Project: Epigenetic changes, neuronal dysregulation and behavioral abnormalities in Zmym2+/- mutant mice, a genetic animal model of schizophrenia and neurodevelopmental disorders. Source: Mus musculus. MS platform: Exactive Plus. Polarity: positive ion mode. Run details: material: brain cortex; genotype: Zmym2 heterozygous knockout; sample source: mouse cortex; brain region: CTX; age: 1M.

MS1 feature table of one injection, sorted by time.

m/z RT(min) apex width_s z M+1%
444.381 5.75 1.3e5 3 - -
424.283 5.75 1.1e5 3 - -
266.173 5.75 7.7e4 3 - -
317.305 5.76 2.6e5 4 1 24
348.290 5.76 1.5e5 4 1 26
334.332 5.76 1.2e5 4 - -
361.332 5.76 1.0e5 4 - -
250.178 5.76 1.0e5 4 - -
353.245 5.76 9.6e4 3 - -
226.181 5.76 7.7e4 5 - -
352.321 5.77 8.4e4 4 - -
315.338 5.77 1.3e5 4 1 30
519.360 5.78 2.2e5 4 1 34
406.330 5.78 1.3e5 3 - -
497.378 5.78 8.4e4 4 - -
374.303 5.78 7.8e4 4 - -
306.277 5.78 6.5e5 4 1 20
413.267 5.78 1.6e5 28 - -
450.158 5.79 2.3e5 27 - -
384.347 5.79 1.1e5 4 1 32
338.342 5.79 1.4e5 5 - -
492.325 5.79 1.3e5 3 1 39
470.421 5.79 1.3e5 18 - -
475.298 5.79 1.2e5 3 1 30
315.290 5.80 1.9e5 8 - -
240.269 5.80 1.1e5 4 - -
447.345 5.80 9.1e4 12 - -
550.355 5.80 1.7e5 8 1 32
297.083 5.80 1.6e5 3 - -
252.046 5.80 2.6e5 28 - -
455.335 5.81 8.6e4 5 - -
456.405 5.81 1.9e5 11 - -
441.298 5.82 7.7e4 25 - -
402.358 5.82 1.5e5 10 - -
397.272 5.84 4.7e5 4 1 23
739.607 5.84 3.6e5 3 1 42
388.343 5.84 2.7e5 4 1 27
390.358 5.84 2.7e5 4 - -
508.413 5.84 9.5e4 3 - -
385.332 5.84 1.7e5 5 1 19
399.347 5.84 1.7e5 4 - -
711.577 5.84 1.1e5 4 - -
565.365 5.84 1.0e5 3 - -
456.441 5.84 8.5e4 3 - -
393.299 5.85 2.0e5 4 - -
434.170 5.86 1.8e5 5 1 29
518.406 5.86 1.6e5 4 - -
321.210 5.87 1.9e5 3 1 19
395.215 5.87 9.0e4 4 - -
523.361 5.87 8.5e4 5 - -
434.275 5.87 8.5e4 32 - -
381.232 5.87 8.0e4 4 - -
403.214 5.87 7.9e4 3 - -
406.188 5.87 7.8e4 4 - -
389.198 5.88 1.1e5 3 - -
407.314 5.88 1.0e5 10 - -
327.227 5.88 2.1e5 3 1 24
236.084 5.88 8.4e4 7 - -
374.306 5.88 1.1e5 3 - -
451.378 5.89 8.6e4 6 - -
494.173 5.89 1.9e5 3 1 40
445.120 5.89 1.8e5 4 1 39
488.311 5.89 1.0e5 3 - -
339.287 5.90 4.6e5 3 1 20
379.262 5.90 8.8e4 2 - -
365.303 5.92 4.6e5 2 1 23
711.575 5.92 1.9e5 2 1 55
484.437 5.92 9.4e4 11 - -
343.321 5.92 1.2e5 3 - -
554.176 5.92 6.2e5 3 1 52
371.101 5.92 3.4e5 4 1 24
358.332 5.92 1.5e5 2 - -
654.530 5.92 1.3e5 1 1 29
626.500 5.92 1.2e5 18 - -
223.064 5.92 9.0e4 3 - -
541.466 5.92 7.7e4 2 - -
526.448 5.93 2.7e5 24 - -
534.262 5.93 1.9e5 1 - -
517.272 5.93 1.4e5 1 - -
724.573 5.93 8.2e4 2 - -
528.246 5.93 1.5e5 2 - -
765.604 5.93 1.2e5 1 - -
251.047 5.93 1.0e5 2 - -
483.405 5.94 1.9e5 7 - -
463.300 5.94 1.6e5 2 - -
401.343 5.94 2.6e5 2 - -
584.489 5.94 2.6e5 1 - -
818.567 5.95 6.8e5 3 - -
824.584 5.95 4.3e5 4 - -
542.442 5.95 2.1e5 3 - -
801.577 5.95 6.5e5 3 1 61
769.574 5.95 4.8e5 2 1 56
610.505 5.95 2.3e5 3 - -
747.592 5.96 5.8e5 4 - -
416.354 5.96 3.6e5 5 - -
815.593 5.96 3.4e5 3 - -
596.489 5.96 3.2e5 2 - -
486.416 5.96 2.0e5 6 - -
624.521 5.96 2.0e5 2 - -
317.306 5.96 2.0e5 4 - -
